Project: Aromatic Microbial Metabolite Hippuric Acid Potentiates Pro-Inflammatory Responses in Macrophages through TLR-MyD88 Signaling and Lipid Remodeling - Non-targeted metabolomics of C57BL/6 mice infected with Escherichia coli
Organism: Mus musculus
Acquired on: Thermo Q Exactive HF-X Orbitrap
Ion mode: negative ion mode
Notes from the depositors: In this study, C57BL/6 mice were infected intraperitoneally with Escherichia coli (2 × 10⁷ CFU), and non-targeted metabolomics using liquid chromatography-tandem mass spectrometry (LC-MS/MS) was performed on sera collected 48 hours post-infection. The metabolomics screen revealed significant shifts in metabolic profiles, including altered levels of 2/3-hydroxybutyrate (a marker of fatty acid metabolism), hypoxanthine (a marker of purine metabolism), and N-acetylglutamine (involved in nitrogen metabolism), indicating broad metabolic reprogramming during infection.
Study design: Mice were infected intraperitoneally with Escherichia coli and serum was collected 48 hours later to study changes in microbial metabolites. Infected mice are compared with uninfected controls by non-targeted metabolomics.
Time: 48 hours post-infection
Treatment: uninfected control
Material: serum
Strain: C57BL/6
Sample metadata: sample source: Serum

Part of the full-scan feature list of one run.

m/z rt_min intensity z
639.2809 15.87 2.0e5 -
797.7262 15.89 3.6e5 -
817.7224 15.89 2.9e5 -
806.7270 15.89 2.3e5 -
140.9656 15.89 2.0e5 -
101.0608 15.91 1.3e6 -
736.0838 15.91 4.8e5 -
744.7443 15.91 4.8e5 -
764.7399 15.91 3.8e5 -
630.1186 15.91 2.9e5 -
236.9313 15.93 2.1e6 -
691.7616 15.93 7.5e5 -
771.4053 15.93 5.1e5 -
714.0924 15.93 4.0e5 -
842.0481 15.93 3.3e5 -
180.9582 15.93 2.0e5 -
855.3790 15.93 1.9e5 -
188.9436 15.95 3.1e5 -
302.9031 15.97 5.3e5 -
144.9779 15.97 2.0e5 -
86.9747 15.99 2.5e6 -
228.9248 15.99 1.1e6 -
665.4404 15.99 5.9e5 -
860.0482 15.99 4.5e5 -
749.4136 15.99 3.8e5 -
256.9180 15.99 3.0e5 -
82.9738 15.99 2.7e5 -
105.9359 15.99 2.0e5 -
124.0015 16.00 2.3e6 -
188.9341 16.00 8.0e5 -
532.8145 16.00 6.1e5 -
234.9175 16.00 5.5e5 -
643.4496 16.00 4.2e5 -
162.9439 16.00 4.0e5 -
274.9263 16.00 2.6e5 -
643.7968 16.00 2.3e5 -
658.7757 16.02 7.1e5 -
877.7085 16.02 6.7e5 -
642.7789 16.02 5.8e5 -
122.9649 16.02 5.7e5 -
144.9720 16.02 3.5e5 -
100.0017 16.02 2.7e5 -
280.9211 16.04 9.8e5 -
101.9889 16.04 8.6e5 -
732.0935 16.04 8.0e5 -
342.8956 16.04 6.5e5 -
739.2604 16.04 6.1e5 2
897.7054 16.04 5.3e5 -
719.7650 16.04 5.3e5 -
950.6875 16.04 3.5e5 -
191.9504 16.04 3.1e5 -
845.2252 16.04 3.1e5 -
122.9785 16.04 3.0e5 -
586.2987 16.04 2.6e5 -
162.9715 16.04 2.6e5 -
294.9444 16.04 2.2e5 -
142.9823 16.04 1.9e5 -
430.8494 16.06 3.0e6 -
122.9700 16.06 1.1e6 -
499.8289 16.06 8.3e5 -
844.7234 16.06 6.8e5 -
462.8690 16.06 5.0e5 -
601.8066 16.06 4.5e5 -
162.9765 16.06 4.4e5 -
374.3695 16.06 3.9e5 -
362.8915 16.06 3.9e5 -
84.9907 16.06 3.7e5 -
754.4191 16.06 2.8e5 -
683.7753 16.06 2.8e5 -
447.3483 16.06 2.4e5 -
296.9079 16.08 1.5e6 1
560.3167 16.08 8.1e5 2
666.2818 16.08 8.1e5 2
754.0842 16.08 8.0e5 -
102.9899 16.08 7.5e5 -
696.7712 16.08 6.9e5 -
633.2954 16.08 6.0e5 -
527.3309 16.08 5.9e5 2
150.9625 16.08 5.6e5 -
86.9725 16.08 5.0e5 -
82.9746 16.08 4.5e5 -
68.0901 16.08 4.4e5 -
838.0585 16.08 4.3e5 -
91.9716 16.08 3.9e5 -
895.3704 16.08 3.7e5 -
758.7551 16.08 3.6e5 -
186.9723 16.08 3.5e5 -
268.9160 16.08 3.5e5 -
732.4280 16.08 3.2e5 -
860.3825 16.08 3.1e5 -
404.8701 16.08 3.0e5 -
100.9931 16.08 2.7e5 -
267.9035 16.08 2.5e5 -
568.8336 16.08 2.5e5 -
126.7107 16.08 2.5e5 -
163.9942 16.08 2.4e5 -
626.1286 16.08 2.2e5 -
401.3699 16.10 3.8e6 -
373.8677 16.10 3.7e6 -
685.7763 16.10 3.5e6 1
324.8851 16.10 2.9e6 -
446.8463 16.10 2.6e6 -
340.8816 16.10 2.5e6 -
479.8322 16.10 2.4e6 -
526.8293 16.10 2.4e6 1
771.7448 16.10 2.0e6 1
470.8421 16.10 1.9e6 -
585.7970 16.10 1.4e6 -
638.7795 16.10 1.1e6 -
73.7268 16.10 1.1e6 -
580.3133 16.10 9.6e5 2
100.2192 16.10 8.7e5 -
73.7275 16.10 8.7e5 -
303.9091 16.10 8.3e5 -
652.7904 16.10 8.1e5 -
590.8158 16.10 5.0e5 -
166.9617 16.10 4.3e5 -
760.7532 16.10 4.2e5 -
427.3515 16.10 4.1e5 2
86.9733 16.10 4.0e5 -
908.7061 16.10 4.0e5 -
67.2325 16.10 3.8e5 -
362.8770 16.10 3.8e5 -
270.9427 16.10 3.7e5 -
402.8838 16.10 3.5e5 -
91.9725 16.10 3.2e5 -
110.2175 16.10 3.1e5 -
68.0906 16.10 3.0e5 -
680.7714 16.10 3.0e5 -
196.9360 16.10 2.9e5 -
323.9053 16.10 2.5e5 -
321.3873 16.10 2.3e5 -
85.9860 16.10 2.3e5 -
161.9522 16.10 2.2e5 -
256.9125 16.10 1.9e5 -
393.8639 16.12 3.8e6 1
632.7940 16.12 3.7e6 1
364.8776 16.12 3.5e6 -
426.8498 16.12 3.2e6 -
202.9527 16.12 3.0e6 -
368.3841 16.12 3.0e6 2
356.9044 16.12 2.9e6 -
738.7588 16.12 2.6e6 1
86.9748 16.12 2.4e6 -
295.4055 16.12 2.2e6 -
378.8863 16.12 2.1e6 -
930.6920 16.12 2.0e6 1
536.8141 16.12 1.8e6 -
683.4406 16.12 1.4e6 -
246.9425 16.12 1.3e6 -
654.7893 16.12 1.3e6 -
613.2994 16.12 1.1e6 -
521.8235 16.12 9.1e5 -
83.7258 16.12 8.4e5 -
168.9617 16.12 8.2e5 -
420.8647 16.12 8.1e5 -
789.4062 16.12 7.4e5 -
508.8369 16.12 7.1e5 -
767.4149 16.12 6.8e5 -
719.2641 16.12 6.8e5 -
686.2779 16.12 6.5e5 2
454.3525 16.12 6.1e5 -
772.2466 16.12 5.8e5 2
700.7616 16.12 5.8e5 -
648.1189 16.12 4.6e5 -
204.9707 16.12 4.6e5 -
792.2427 16.12 4.0e5 -
719.0968 16.12 3.0e5 3
707.7710 16.12 3.0e5 -
134.9731 16.12 2.8e5 -
103.0277 16.12 2.6e5 -
153.2011 16.12 2.5e5 -
126.7096 16.12 2.2e5 -
304.2569 16.12 2.0e5 -
250.9400 16.13 1.4e6 -
162.9561 16.13 1.3e6 -
287.8996 16.13 1.3e6 -
791.7413 16.13 1.3e6 -
100.2181 16.13 1.1e6 -
83.7250 16.13 1.0e6 -
389.8776 16.13 9.2e5 -
334.8852 16.13 8.4e5 -
162.9550 16.13 6.4e5 -
315.4020 16.13 5.9e5 -
386.8596 16.13 5.5e5 -
110.2164 16.13 3.5e5 -
767.7495 16.13 3.1e5 -
468.8410 16.13 2.9e5 -
188.9603 16.13 2.6e5 -
334.9460 16.13 1.9e5 -
295.9070 16.15 3.8e6 -
298.9057 16.15 1.9e6 -
320.8857 16.15 1.6e6 -
228.9576 16.15 1.6e6 -
162.9570 16.15 1.5e6 -
228.9267 16.15 1.4e6 -
507.8362 16.15 1.3e6 -
334.8868 16.15 9.0e5 -
256.9271 16.15 6.3e5 -
166.9537 16.15 5.1e5 -
336.8951 16.15 4.8e5 -
678.7708 16.15 4.5e5 -
296.9195 16.15 4.1e5 -
67.2320 16.15 4.1e5 -
167.9915 16.15 4.1e5 -
873.3801 16.15 4.1e5 -
684.1085 16.15 3.9e5 -
162.9777 16.15 3.7e5 -
376.9071 16.15 3.5e5 -
480.3339 16.15 3.4e5 -
162.9663 16.15 3.4e5 -
122.9565 16.15 3.2e5 -
100.9773 16.15 3.0e5 -
749.4148 16.15 2.8e5 -
294.8628 16.15 2.7e5 -
228.9613 16.15 2.7e5 -
290.9326 16.15 2.0e5 -
190.9551 16.17 8.0e5 -
185.9715 16.17 5.0e5 -
313.9181 16.17 4.5e5 -
802.7390 16.17 4.5e5 -
228.9415 16.17 4.2e5 -
394.3655 16.17 3.4e5 -
548.8300 16.17 3.0e5 -
310.9352 16.17 2.9e5 -
185.9761 16.17 2.8e5 -
208.9543 16.17 2.6e5 -
363.8865 16.17 2.3e5 -
81.0152 16.17 2.3e5 -
124.9718 16.19 7.5e5 -
587.7986 16.19 6.4e5 -
164.9781 16.19 3.6e5 -
99.0429 16.19 1.8e5 -
461.8376 16.21 5.8e5 -
280.8951 16.21 4.0e5 -
454.8334 16.21 3.3e5 -
355.8732 16.23 2.6e6 1
182.9314 16.23 2.5e6 -
562.7994 16.23 7.3e5 -
673.7669 16.23 7.2e5 -
122.9651 16.23 5.3e5 -
409.3569 16.23 3.3e5 -
408.8553 16.25 3.1e6 -
522.8068 16.25 1.7e6 -
567.8023 16.25 8.2e5 -
693.7637 16.25 7.4e5 -
500.8249 16.25 5.5e5 -
734.7369 16.25 5.2e5 -
302.8907 16.25 4.8e5 -
779.7317 16.25 4.6e5 -
726.7494 16.25 4.4e5 -
840.7011 16.25 3.9e5 -
746.7463 16.25 2.7e5 -
219.1756 16.26 3.9e6 -
456.8349 16.26 2.4e6 1
375.8694 16.26 2.3e6 -
628.7716 16.26 1.1e6 -
620.7847 16.26 8.3e5 -
640.7809 16.26 5.6e5 -
401.8511 16.26 5.0e5 -
434.8367 16.26 4.8e5 -
487.8192 16.26 4.1e5 -
648.7680 16.26 3.5e5 -
356.3749 16.26 2.6e5 -
646.7660 16.26 2.5e5 -
284.8985 16.28 5.8e5 -
363.8602 16.28 5.5e5 -
381.8548 16.28 5.1e5 -
446.8236 16.28 4.2e5 -
100.9887 16.28 3.6e5 -
575.7891 16.28 3.0e5 -
328.8884 16.28 2.1e5 -
593.7835 16.28 2.0e5 -
288.8959 16.30 8.9e5 -
380.8516 16.30 4.5e5 -
340.8590 16.30 4.2e5 -
595.7856 16.30 3.7e5 -
383.8564 16.30 3.3e5 -
578.7733 16.30 3.2e5 -
701.7503 16.30 3.1e5 -
266.9140 16.30 3.1e5 -
372.8782 16.30 2.9e5 -
681.7541 16.30 2.7e5 -
256.9181 16.30 2.6e5 -
486.8162 16.30 2.4e5 -
552.7880 16.30 2.3e5 -
583.7762 16.30 2.2e5 -
469.8247 16.30 2.2e5 -
654.7533 16.30 2.0e5 -
161.9575 16.32 6.9e5 -
644.7455 16.32 3.4e5 -
409.8378 16.32 3.2e5 -
477.8116 16.32 3.1e5 -
495.8064 16.32 2.9e5 -
603.7725 16.32 2.1e5 -
138.0197 16.34 2.7e6 -
139.9755 16.34 2.6e6 -
366.8442 16.34 1.5e6 -
424.8293 16.34 6.6e5 1
472.8087 16.34 6.2e5 -
538.7810 16.34 4.3e5 -
222.9240 16.34 3.5e5 -
442.8236 16.34 3.1e5 -
462.8202 16.34 2.6e5 -
371.8470 16.34 2.6e5 -
180.9322 16.34 2.4e5 -
450.8109 16.34 2.3e5 -
617.7445 16.34 2.0e5 -
516.7985 16.34 1.8e5 -
260.8799 16.36 2.6e6 1
326.8518 16.36 2.2e6 1
121.0295 16.36 1.7e6 -
432.8161 16.36 1.5e6 -
200.9420 16.36 1.4e6 -
274.8873 16.36 1.0e6 -
140.9396 16.36 6.5e5 -
244.9318 16.36 3.8e5 -
660.7207 16.36 2.9e5 -
503.7933 16.36 2.6e5 -
519.7676 16.36 2.0e5 -
484.7796 16.36 2.0e5 -
391.8434 16.36 1.9e5 -
434.8138 16.36 1.9e5 -
417.8249 16.36 1.9e5 -
234.8947 16.38 1.0e6 -
296.8951 16.38 3.7e5 -
488.7827 16.38 3.6e5 -
304.8699 16.38 3.2e5 -
554.7547 16.38 2.6e5 -
396.8254 16.38 2.6e5 -
462.7978 16.38 2.5e5 -
440.8033 16.38 2.3e5 -
84.0092 16.40 3.3e6 -
448.7904 16.40 7.8e5 -
252.9053 16.40 1.9e5 -
78.9591 16.42 8.9e5 -
382.8184 16.42 7.6e5 -
570.7290 16.42 2.6e5 -
344.8239 16.42 2.3e5 -
93.0346 16.43 3.9e6 -
342.8257 16.43 1.0e6 -
464.7642 16.43 5.5e5 -
320.8437 16.43 3.1e5 -
200.9036 16.43 2.4e5 -
478.7715 16.43 2.2e5 -
504.7572 16.43 2.2e5 -
278.8519 16.43 2.2e5 -
74.9678 16.43 2.0e5 -
177.9315 16.43 1.9e5 -
139.9756 16.45 3.6e6 -
72.9698 16.45 3.2e6 -
95.9858 16.45 2.4e6 -
91.0222 16.45 2.3e6 -
198.9054 16.45 1.8e6 -
154.9156 16.45 1.3e6 -
260.9058 16.45 5.2e5 -
398.7923 16.45 4.6e5 -
238.8595 16.45 4.1e5 -
214.9109 16.45 3.4e5 -
480.7381 16.45 3.2e5 -
119.0016 16.45 3.1e5 -
236.8614 16.47 1.9e6 -
115.0765 16.47 1.3e6 -
276.8538 16.47 1.0e6 -
358.7997 16.47 6.1e5 -
141.9736 16.47 2.7e5 -
216.9160 16.47 2.4e5 -
336.8179 16.47 2.1e5 -
174.9521 16.49 3.0e5 -
292.8279 16.49 3.0e5 -
414.7663 16.49 2.7e5 -
496.7124 16.49 2.2e5 -
350.8250 16.49 1.9e5 -
250.8687 16.51 5.5e5 -
306.8352 16.51 2.0e5 -
428.7735 16.53 2.5e5 -
510.7193 16.53 1.9e5 -
87.0452 16.55 8.4e5 -
412.7997 16.55 2.7e5 -
334.8509 16.55 2.0e5 -
312.8692 16.57 2.8e5 -
494.7456 16.57 2.0e5 -
78.9589 16.59 8.9e5 -
290.8612 16.59 6.1e5 -
76.9701 16.59 3.6e5 -
372.8069 16.59 3.3e5 -
174.9525 16.59 3.2e5 -
426.8327 16.60 2.2e5 -
486.7709 16.60 2.1e5 -
356.8330 16.62 2.8e5 -
138.0197 16.64 2.5e6 -
115.0764 16.64 1.5e6 -
101.0608 16.64 1.2e6 -
87.0451 16.64 9.1e5 -
448.8149 16.64 4.9e5 -
470.7967 16.64 3.0e5 -
340.8589 16.64 2.3e5 -
94.9925 16.66 4.4e5 -
492.7787 16.66 2.1e5 -
84.0091 16.68 3.1e6 -
